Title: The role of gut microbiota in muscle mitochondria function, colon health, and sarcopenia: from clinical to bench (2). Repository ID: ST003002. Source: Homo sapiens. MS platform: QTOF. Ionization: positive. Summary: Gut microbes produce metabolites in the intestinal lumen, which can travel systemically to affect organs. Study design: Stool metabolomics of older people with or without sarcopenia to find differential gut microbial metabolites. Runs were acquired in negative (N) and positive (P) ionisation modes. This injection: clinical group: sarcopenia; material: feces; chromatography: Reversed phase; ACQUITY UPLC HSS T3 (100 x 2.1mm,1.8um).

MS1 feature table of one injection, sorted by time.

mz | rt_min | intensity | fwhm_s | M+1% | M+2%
332.206 | 4.40 | 3.9e2 | 19 | - | -
448.341 | 4.41 | 9.7e2 | 3 | 33 | -
269.136 | 4.41 | 5.8e2 | 3 | - | -
227.059 | 4.41 | 4.4e2 | 2 | - | -
367.209 | 4.42 | 5.1e2 | 3 | - | -
302.987 | 4.42 | 4.7e2 | 2 | - | -
593.330 | 4.42 | 2.7e2 | 8 | - | -
278.211 | 4.43 | 5.4e2 | 3 | - | -
261.148 | 4.43 | 3.9e2 | 2 | - | -
609.326 | 4.43 | 3.9e2 | 3 | - | -
361.091 | 4.44 | 6.2e2 | 3 | - | -
321.178 | 4.44 | 4.6e2 | 5 | - | -
232.094 | 4.44 | 3.5e2 | 3 | - | -
377.145 | 4.45 | 6.7e2 | 2 | - | -
136.076 | 4.45 | 5.7e2 | 3 | - | -
196.097 | 4.45 | 5.6e2 | 6 | - | -
319.158 | 4.45 | 3.1e2 | 6 | - | -
367.222 | 4.46 | 9.3e2 | 2 | - | -
355.185 | 4.47 | 7.9e2 | 5 | - | -
315.086 | 4.47 | 6.2e2 | 3 | - | -
162.087 | 4.47 | 6.1e2 | 3 | - | -
539.316 | 4.47 | 4.8e2 | 2 | - | -
163.093 | 4.48 | 7.7e2 | 3 | - | -
495.280 | 4.48 | 6.0e2 | 2 | - | -
134.091 | 4.48 | 4.4e2 | 3 | - | -
472.293 | 4.49 | 7.7e2 | 2 | - | -
135.098 | 4.49 | 6.1e2 | 2 | - | -
724.328 | 4.49 | 3.6e2 | 2 | - | -
147.098 | 4.49 | 3.1e2 | 2 | - | -
304.120 | 4.50 | 7.6e2 | 4 | - | -
282.138 | 4.50 | 7.2e2 | 4 | - | -
258.129 | 4.50 | 4.3e2 | 3 | - | -
306.264 | 4.50 | 5.8e2 | 3 | - | -
406.259 | 4.50 | 4.1e2 | 3 | - | -
357.180 | 4.51 | 6.4e2 | 11 | - | -
225.148 | 4.51 | 5.8e2 | 7 | - | -
265.141 | 4.51 | 5.4e2 | 6 | - | -
146.060 | 4.51 | 3.2e2 | 3 | - | -
314.159 | 4.52 | 5.0e2 | 6 | - | -
383.203 | 4.52 | 4.7e2 | 16 | - | -
277.141 | 4.53 | 4.6e2 | 41 | - | -
365.193 | 4.54 | 4.6e2 | 21 | - | -
79.055 | 4.54 | 3.2e2 | 5 | - | -
175.028 | 4.55 | 3.9e2 | 9 | - | -
199.133 | 4.55 | 3.6e2 | 10 | - | -
95.049 | 4.55 | 3.1e2 | 4 | - | -
418.212 | 4.56 | 1.0e3 | 8 | - | -
262.981 | 4.56 | 4.3e2 | 17 | - | -
219.137 | 4.56 | 3.3e2 | 6 | - | -
407.180 | 4.57 | 4.7e2 | 2 | - | -
371.160 | 4.57 | 4.3e2 | 3 | - | -
127.076 | 4.57 | 3.2e2 | 9 | - | -
373.173 | 4.58 | 7.3e2 | 6 | - | -
287.043 | 4.58 | 4.2e2 | 4 | - | -
224.091 | 4.58 | 4.2e2 | 3 | - | -
333.144 | 4.59 | 4.2e2 | 2 | - | -
196.097 | 4.60 | 1.2e3 | 6 | - | -
237.184 | 4.60 | 7.2e2 | 2 | - | -
301.118 | 4.60 | 7.1e2 | 3 | - | -
377.170 | 4.60 | 6.8e2 | 3 | - | -
257.009 | 4.60 | 5.6e2 | 3 | - | -
355.126 | 4.60 | 4.3e2 | 2 | - | -
292.227 | 4.60 | 3.6e2 | 3 | - | -
379.172 | 4.60 | 3.0e2 | 5 | - | -
448.342 | 4.60 | 1.3e3 | 4 | 35 | -
430.331 | 4.60 | 1.0e3 | 3 | 39 | -
180.102 | 4.60 | 7.7e2 | 7 | - | -
175.006 | 4.60 | 7.7e2 | 3 | - | -
166.087 | 4.60 | 7.6e2 | 3 | - | -
216.033 | 4.60 | 7.5e2 | 2 | - | -
667.366 | 4.60 | 6.8e2 | 3 | - | -
357.118 | 4.60 | 6.6e2 | 2 | - | -
663.333 | 4.60 | 6.4e2 | 2 | - | -
108.081 | 4.60 | 6.3e2 | 5 | - | -
235.028 | 4.60 | 5.2e2 | 2 | - | -
301.154 | 4.60 | 5.0e2 | 2 | - | -
213.149 | 4.60 | 4.5e2 | 11 | - | -
95.086 | 4.60 | 3.8e2 | 13 | - | -
194.081 | 4.60 | 3.8e2 | 2 | - | -
349.175 | 4.60 | 3.2e2 | 4 | - | -
623.342 | 4.61 | 1.3e3 | 6 | 37 | -
659.303 | 4.61 | 8.7e2 | 2 | - | -
133.086 | 4.61 | 4.8e2 | 4 | - | -
156.102 | 4.61 | 3.7e2 | 6 | - | -
343.162 | 4.61 | 2.9e2 | 4 | - | -
151.096 | 4.62 | 1.1e3 | 4 | - | -
303.170 | 4.62 | 6.0e2 | 5 | - | -
224.185 | 4.62 | 4.7e2 | 4 | - | -
193.122 | 4.62 | 3.8e2 | 6 | - | -
123.081 | 4.62 | 3.3e2 | 7 | - | -
245.115 | 4.63 | 6.8e2 | 4 | - | -
197.117 | 4.64 | 4.6e2 | 12 | - | -
347.242 | 4.65 | 5.0e2 | 2 | - | -
325.160 | 4.65 | 2.8e2 | 3 | - | -
267.158 | 4.65 | 4.6e2 | 20 | - | -
383.168 | 4.65 | 4.0e2 | 2 | - | -
269.137 | 4.65 | 3.6e2 | 5 | - | -
369.202 | 4.66 | 1.0e3 | 4 | - | -
391.183 | 4.66 | 5.7e2 | 3 | - | -
200.128 | 4.66 | 4.6e2 | 2 | - | -
355.125 | 4.66 | 4.1e2 | 2 | - | -
307.152 | 4.66 | 3.7e2 | 12 | - | -
237.110 | 4.66 | 3.6e2 | 17 | - | -
95.049 | 4.66 | 3.3e2 | 4 | - | -
265.142 | 4.66 | 2.8e2 | 4 | - | -
325.200 | 4.67 | 6.0e2 | 9 | - | -
99.044 | 4.67 | 4.6e2 | 17 | - | -
337.162 | 4.67 | 4.6e2 | 17 | - | -
303.134 | 4.67 | 4.0e2 | 2 | - | -
197.153 | 4.67 | 3.9e2 | 11 | - | -
413.120 | 4.68 | 9.6e2 | 3 | - | -
373.127 | 4.68 | 4.8e2 | 2 | - | -
155.047 | 4.69 | 7.6e2 | 3 | - | -
127.015 | 4.69 | 5.6e2 | 2 | - | -
251.163 | 4.69 | 2.9e2 | 7 | - | -
381.187 | 4.69 | 2.9e2 | 4 | - | -
326.210 | 4.70 | 4.4e2 | 2 | - | -
615.313 | 4.71 | 1.2e3 | 6 | 32 | -
633.297 | 4.73 | 1.2e3 | 4 | 38 | -
267.120 | 4.73 | 8.0e2 | 4 | - | -
209.118 | 4.73 | 4.6e2 | 3 | - | -
303.134 | 4.74 | 5.5e2 | 2 | - | -
317.151 | 4.74 | 4.7e2 | 3 | - | -
341.147 | 4.75 | 6.8e2 | 3 | - | -
336.253 | 4.75 | 4.8e2 | 2 | - | -
647.340 | 4.79 | 3.8e2 | 2 | - | -
589.300 | 4.79 | 2.9e2 | 4 | - | -
196.097 | 4.80 | 7.3e2 | 3 | - | -
303.170 | 4.80 | 6.9e2 | 2 | - | -
679.306 | 4.80 | 6.4e2 | 2 | - | -
353.206 | 4.80 | 5.6e2 | 3 | - | -
305.185 | 4.81 | 8.6e2 | 5 | - | -
327.168 | 4.82 | 3.4e2 | 2 | - | -
448.223 | 4.84 | 5.6e2 | 8 | - | -
211.133 | 4.85 | 4.1e2 | 8 | - | -
369.224 | 4.85 | 3.3e2 | 6 | - | -
281.175 | 4.85 | 3.2e2 | 7 | - | -
85.065 | 4.85 | 3.1e2 | 2 | - | -
199.133 | 4.85 | 3.1e2 | 4 | - | -
307.152 | 4.85 | 2.5e2 | 5 | - | -
227.164 | 4.86 | 3.0e2 | 6 | - | -
327.215 | 4.86 | 3.0e2 | 5 | - | -
212.129 | 4.87 | 4.5e2 | 3 | - | -
261.101 | 4.88 | 4.4e2 | 26 | - | -
258.144 | 4.88 | 2.5e2 | 2 | - | -
363.178 | 4.89 | 3.1e2 | 4 | - | -
405.178 | 4.90 | 1.2e3 | 3 | - | -
701.410 | 4.90 | 8.2e2 | 2 | - | -
186.119 | 4.90 | 5.5e2 | 48 | - | -
345.097 | 4.90 | 5.2e2 | 2 | - | -
127.075 | 4.90 | 3.4e2 | 17 | - | -
303.170 | 4.90 | 3.3e2 | 5 | - | -
240.123 | 4.90 | 3.4e2 | 3 | - | -
319.161 | 4.91 | 3.2e2 | 5 | - | -
321.131 | 4.92 | 5.2e2 | 2 | - | -
263.127 | 4.92 | 5.0e2 | 3 | - | -
102.969 | 4.92 | 3.7e2 | 11 | - | -
309.168 | 4.92 | 2.9e2 | 5 | - | -
155.975 | 4.92 | 2.7e2 | 5 | - | -
355.164 | 4.93 | 7.9e2 | 3 | - | -
373.173 | 4.93 | 5.5e2 | 3 | - | -
623.342 | 4.94 | 6.9e2 | 12 | - | -
301.154 | 4.94 | 5.5e2 | 2 | - | -
753.400 | 4.94 | 4.1e2 | 2 | - | -
136.076 | 4.95 | 4.6e2 | 6 | - | -
503.260 | 4.96 | 1.1e3 | 3 | - | -
498.305 | 4.96 | 9.7e2 | 3 | - | -
375.188 | 4.96 | 8.4e2 | 4 | - | -
481.278 | 4.96 | 5.8e2 | 3 | - | -
445.258 | 4.96 | 4.3e2 | 2 | - | -
99.044 | 4.96 | 3.8e2 | 18 | - | -
373.151 | 4.96 | 3.7e2 | 2 | - | -
611.342 | 4.98 | 7.0e2 | 14 | - | -
176.071 | 4.98 | 5.5e2 | 2 | - | -
505.276 | 4.99 | 8.4e2 | 3 | - | -
500.320 | 4.99 | 6.8e2 | 3 | - | -
447.273 | 4.99 | 4.4e2 | 2 | - | -
223.133 | 4.99 | 3.4e2 | 7 | - | -
321.169 | 4.99 | 4.4e2 | 22 | - | -
255.159 | 5.00 | 5.3e2 | 35 | - | -
193.122 | 5.00 | 3.9e2 | 16 | - | -
334.237 | 5.00 | 3.0e2 | 2 | - | -
197.152 | 5.00 | 2.8e2 | 3 | - | -
291.195 | 5.01 | 3.5e2 | 25 | - | -
281.136 | 5.02 | 3.7e2 | 11 | - | -
95.049 | 5.02 | 3.2e2 | 4 | - | -
305.181 | 5.03 | 4.1e2 | 13 | - | -
195.138 | 5.04 | 9.6e2 | 28 | - | -
253.142 | 5.04 | 5.8e2 | 45 | - | -
253.180 | 5.04 | 3.5e2 | 7 | - | -
267.120 | 5.04 | 3.1e2 | 3 | - | -
325.161 | 5.04 | 2.8e2 | 8 | - | -
213.149 | 5.04 | 6.2e2 | 55 | - | -
251.126 | 5.04 | 3.8e2 | 15 | - | -
269.174 | 5.04 | 3.2e2 | 7 | - | -
137.097 | 5.04 | 2.4e2 | 4 | - | -
265.141 | 5.05 | 5.3e2 | 30 | - | -
235.131 | 5.06 | 7.1e2 | 46 | - | -
309.167 | 5.06 | 5.3e2 | 20 | - | -
329.150 | 5.06 | 4.0e2 | 2 | - | -
97.065 | 5.06 | 2.7e2 | 6 | - | -
239.126 | 5.06 | 2.6e2 | 4 | - | -
519.234 | 5.07 | 6.9e2 | 3 | - | -
307.189 | 5.07 | 6.4e2 | 11 | - | -
337.162 | 5.07 | 3.8e2 | 44 | - | -
379.172 | 5.07 | 2.7e2 | 2 | - | -
309.205 | 5.08 | 1.0e3 | 48 | - | -
267.158 | 5.08 | 5.2e2 | 78 | - | -
333.181 | 5.08 | 4.9e2 | 2 | - | -
221.116 | 5.08 | 3.7e2 | 31 | - | -
307.151 | 5.08 | 3.7e2 | 7 | - | -
363.177 | 5.08 | 3.4e2 | 17 | - | -
155.108 | 5.08 | 3.3e2 | 5 | - | -
367.209 | 5.09 | 1.0e3 | 28 | - | -
355.172 | 5.09 | 3.2e2 | 5 | - | -
381.187 | 5.09 | 4.9e2 | 25 | - | -
211.133 | 5.09 | 4.4e2 | 23 | - | -
79.055 | 5.09 | 3.0e2 | 6 | - | -
102.969 | 5.09 | 2.9e2 | 9 | - | -
293.136 | 5.10 | 4.4e2 | 8 | - | -
381.310 | 5.10 | 3.8e2 | 2 | - | -
114.948 | 5.10 | 2.6e2 | 3 | - | -
85.065 | 5.11 | 2.6e2 | 3 | - | -
353.207 | 5.12 | 1.0e3 | 2 | - | -
547.327 | 5.13 | 1.1e3 | 3 | - | -
146.071 | 5.13 | 5.3e2 | 3 | - | -
297.168 | 5.13 | 4.3e2 | 14 | - | -
277.141 | 5.13 | 3.3e2 | 17 | - | -
347.183 | 5.14 | 5.3e2 | 87 | - | -
655.368 | 5.14 | 4.5e2 | 9 | - | -
98.070 | 5.14 | 7.9e2 | 4 | - | -
114.064 | 5.14 | 6.9e2 | 3 | - | -
345.051 | 5.14 | 6.7e2 | 3 | - | -
242.130 | 5.14 | 5.7e2 | 4 | - | -
635.164 | 5.14 | 5.3e2 | 2 | - | -
563.353 | 5.14 | 2.8e2 | 7 | - | -
163.042 | 5.15 | 6.0e2 | 2 | - | -
107.016 | 5.15 | 2.9e2 | 2 | - | -
259.097 | 5.16 | 9.0e2 | 3 | - | -
347.160 | 5.16 | 4.6e2 | 2 | - | -
133.031 | 5.16 | 4.4e2 | 2 | - | -
467.299 | 5.17 | 5.8e2 | 3 | - | -
349.175 | 5.17 | 4.0e2 | 3 | - | -
365.193 | 5.18 | 8.5e2 | 58 | - | -
240.987 | 5.18 | 3.5e2 | 7 | - | -
281.135 | 5.18 | 3.2e2 | 4 | - | -
173.961 | 5.18 | 2.9e2 | 4 | - | -
107.967 | 5.18 | 2.9e2 | 8 | - | -
338.967 | 5.19 | 4.0e2 | 39 | - | -
225.148 | 5.19 | 8.3e2 | 9 | - | -
609.363 | 5.19 | 5.3e2 | 4 | - | -
95.049 | 5.19 | 3.6e2 | 8 | - | -
207.138 | 5.19 | 2.9e2 | 9 | - | -
127.075 | 5.20 | 3.6e2 | 9 | - | -
378.248 | 5.20 | 3.1e2 | 6 | - | -
353.153 | 5.21 | 7.1e2 | 3 | - | -
369.224 | 5.21 | 4.3e2 | 13 | - | -
333.182 | 5.21 | 4.0e2 | 2 | - | -
327.216 | 5.21 | 2.5e2 | 8 | - | -
424.259 | 5.22 | 4.0e2 | 3 | - | -
269.174 | 5.22 | 3.4e2 | 7 | - | -
579.350 | 5.22 | 3.0e2 | 4 | - | -
251.163 | 5.24 | 6.0e2 | 39 | - | -
113.060 | 5.24 | 4.8e2 | 35 | - | -
95.086 | 5.24 | 4.6e2 | 83 | - | -
199.133 | 5.24 | 3.1e2 | 4 | - | -
159.992 | 5.24 | 3.0e2 | 5 | - | -
293.136 | 5.24 | 3.2e2 | 7 | - | -
594.335 | 5.24 | 2.8e2 | 4 | - | -
141.090 | 5.26 | 3.1e2 | 9 | - | -
300.216 | 5.26 | 3.0e2 | 2 | - | -
223.132 | 5.26 | 2.6e2 | 4 | - | -
563.354 | 5.26 | 2.6e2 | 4 | - | -
295.152 | 5.27 | 5.2e2 | 59 | - | -
297.169 | 5.27 | 2.7e2 | 4 | - | -
290.209 | 5.28 | 5.5e2 | 3 | - | -
342.227 | 5.28 | 5.4e2 | 81 | - | -
329.102 | 5.28 | 5.3e2 | 2 | - | -
339.178 | 5.28 | 4.5e2 | 21 | - | -
85.065 | 5.28 | 3.2e2 | 11 | - | -
266.102 | 5.29 | 4.5e2 | 2 | - | -
211.169 | 5.29 | 4.4e2 | 45 | - | -
318.228 | 5.29 | 3.1e2 | 3 | - | -
281.136 | 5.29 | 2.9e2 | 3 | - | -
102.969 | 5.29 | 2.6e2 | 2 | - | -
249.041 | 5.30 | 1.2e3 | 3 | - | -
325.027 | 5.30 | 7.9e2 | 3 | - | -
227.059 | 5.30 | 5.5e2 | 2 | - | -
397.183 | 5.30 | 4.6e2 | 4 | - | -
261.101 | 5.30 | 2.8e2 | 3 | - | -
167.038 | 5.31 | 1.2e3 | 3 | - | -
208.064 | 5.31 | 1.0e3 | 3 | - | -
173.055 | 5.31 | 4.3e2 | 2 | - | -
222.147 | 5.31 | 4.0e2 | 11 | - | -
363.178 | 5.31 | 2.8e2 | 7 | - | -
232.094 | 5.33 | 9.4e2 | 3 | - | -
405.177 | 5.33 | 7.5e2 | 3 | - | -
755.416 | 5.33 | 4.3e2 | 2 | - | -
221.116 | 5.34 | 2.7e2 | 4 | - | -
189.023 | 5.34 | 9.5e2 | 3 | - | -
271.025 | 5.34 | 7.3e2 | 3 | - | -
200.165 | 5.34 | 6.6e2 | 13 | - | -
347.011 | 5.34 | 4.0e2 | 2 | - | -
503.260 | 5.35 | 1.0e3 | 3 | - | -
463.268 | 5.35 | 3.5e2 | 2 | - | -
498.305 | 5.36 | 5.4e2 | 2 | - | -
571.324 | 5.38 | 1.0e3 | 4 | 41 | -
607.305 | 5.38 | 4.7e2 | 7 | - | -
107.967 | 5.39 | 3.7e2 | 7 | - | -
193.121 | 5.39 | 3.5e2 | 6 | - | -
277.141 | 5.39 | 3.4e2 | 10 | - | -
216.196 | 5.40 | 7.0e2 | 3 | - | -
291.196 | 5.40 | 2.7e2 | 2 | - | -
207.159 | 5.42 | 3.3e2 | 9 | - | -
99.044 | 5.43 | 2.8e2 | 4 | - | -
102.969 | 5.43 | 2.5e2 | 2 | - | -
130.159 | 5.44 | 5.4e2 | 21 | - | -
552.356 | 5.44 | 3.8e2 | 7 | - | -
207.138 | 5.44 | 3.1e2 | 4 | - | -
269.174 | 5.44 | 2.9e2 | 13 | - | -
309.168 | 5.46 | 4.2e2 | 21 | - | -
225.185 | 5.46 | 3.5e2 | 3 | - | -
267.196 | 5.47 | 8.0e2 | 56 | - | -
81.070 | 5.47 | 6.0e2 | 61 | - | -
305.174 | 5.47 | 5.7e2 | 19 | - | -
321.168 | 5.47 | 4.2e2 | 44 | - | -
579.352 | 5.48 | 8.0e2 | 10 | - | -
255.159 | 5.48 | 4.4e2 | 20 | - | -
334.294 | 5.49 | 4.9e2 | 4 | - | -
339.179 | 5.50 | 3.4e2 | 10 | - | -
375.108 | 5.51 | 6.2e2 | 4 | - | -
389.217 | 5.51 | 2.4e2 | 3 | - | -
182.117 | 5.52 | 9.5e2 | 3 | - | -
411.198 | 5.52 | 7.4e2 | 4 | - | -
181.085 | 5.52 | 4.7e2 | 2 | - | -
363.177 | 5.52 | 3.0e2 | 5 | - | -
327.169 | 5.53 | 5.3e2 | 3 | - | -
95.049 | 5.53 | 2.7e2 | 9 | - | -
193.122 | 5.54 | 3.2e2 | 6 | - | -
261.102 | 5.54 | 3.0e2 | 3 | - | -
395.290 | 5.55 | 5.1e2 | 4 | - | -
113.060 | 5.56 | 3.9e2 | 8 | - | -
377.229 | 5.58 | 6.9e2 | 3 | - | -
315.264 | 5.58 | 4.4e2 | 2 | - | -
251.125 | 5.58 | 1.2e3 | 3 | - | -
300.157 | 5.58 | 1.1e3 | 2 | - | -
379.295 | 5.58 | 4.7e2 | 3 | - | -
86.096 | 5.58 | 3.9e2 | 2 | - | -
102.969 | 5.58 | 3.3e2 | 5 | - | -
298.141 | 5.59 | 1.1e3 | 3 | - | -
241.105 | 5.59 | 4.9e2 | 2 | - | -
207.138 | 5.59 | 3.0e2 | 5 | - | -
95.049 | 5.59 | 2.6e2 | 5 | - | -
720.348 | 5.61 | 4.4e2 | 3 | - | -
187.064 | 5.61 | 4.2e2 | 31 | - | -
210.113 | 5.62 | 8.7e2 | 3 | - | -
363.154 | 5.63 | 5.3e2 | 2 | - | -
240.987 | 5.63 | 3.4e2 | 19 | - | -
363.177 | 5.63 | 2.6e2 | 9 | - | -
111.000 | 5.63 | 7.3e2 | 4 | - | -
307.189 | 5.63 | 7.1e2 | 38 | - | -
93.057 | 5.63 | 4.6e2 | 2 | - | -
99.980 | 5.63 | 3.1e2 | 10 | - | -
130.024 | 5.64 | 9.5e2 | 4 | - | -
369.224 | 5.64 | 5.1e2 | 3 | - | -
393.224 | 5.64 | 2.9e2 | 2 | - | -
415.172 | 5.65 | 8.9e2 | 3 | - | -
239.164 | 5.65 | 6.7e2 | 28 | - | -
427.266 | 5.65 | 6.6e2 | 6 | - | -
293.173 | 5.65 | 2.6e2 | 5 | - | -
279.157 | 5.66 | 5.8e2 | 70 | - | -
396.325 | 5.66 | 3.9e2 | 4 | - | -
293.211 | 5.66 | 3.6e2 | 3 | - | -
529.889 | 5.68 | 3.3e2 | 4 | - | -
193.121 | 5.68 | 3.3e2 | 5 | - | -
311.221 | 5.68 | 3.2e2 | 6 | - | -
259.940 | 5.68 | 2.8e2 | 5 | - | -
225.184 | 5.69 | 4.8e2 | 32 | - | -
157.974 | 5.69 | 2.9e2 | 4 | - | -
395.146 | 5.70 | 9.5e2 | 3 | - | -
355.154 | 5.70 | 5.2e2 | 3 | - | -
373.164 | 5.71 | 4.6e2 | 3 | - | -
383.203 | 5.71 | 4.4e2 | 72 | - | -
397.212 | 5.71 | 3.3e2 | 3 | - | -
207.137 | 5.71 | 3.1e2 | 7 | - | -
160.076 | 5.72 | 5.7e2 | 2 | - | -
127.075 | 5.72 | 3.9e2 | 24 | - | -
383.326 | 5.73 | 4.7e2 | 3 | - | -
529.888 | 5.73 | 2.8e2 | 3 | - | -
378.248 | 5.74 | 4.7e2 | 48 | - | -
220.094 | 5.74 | 4.6e2 | 3 | - | -
205.106 | 5.74 | 4.3e2 | 3 | - | -
335.160 | 5.76 | 6.7e2 | 4 | - | -
411.192 | 5.76 | 5.6e2 | 2 | - | -
365.171 | 5.76 | 5.1e2 | 2 | - | -
207.158 | 5.76 | 3.6e2 | 14 | - | -
339.178 | 5.76 | 2.7e2 | 3 | - | -
436.223 | 5.78 | 3.1e2 | 3 | - | -
311.220 | 5.78 | 2.8e2 | 2 | - | -
107.967 | 5.78 | 3.7e2 | 24 | - | -
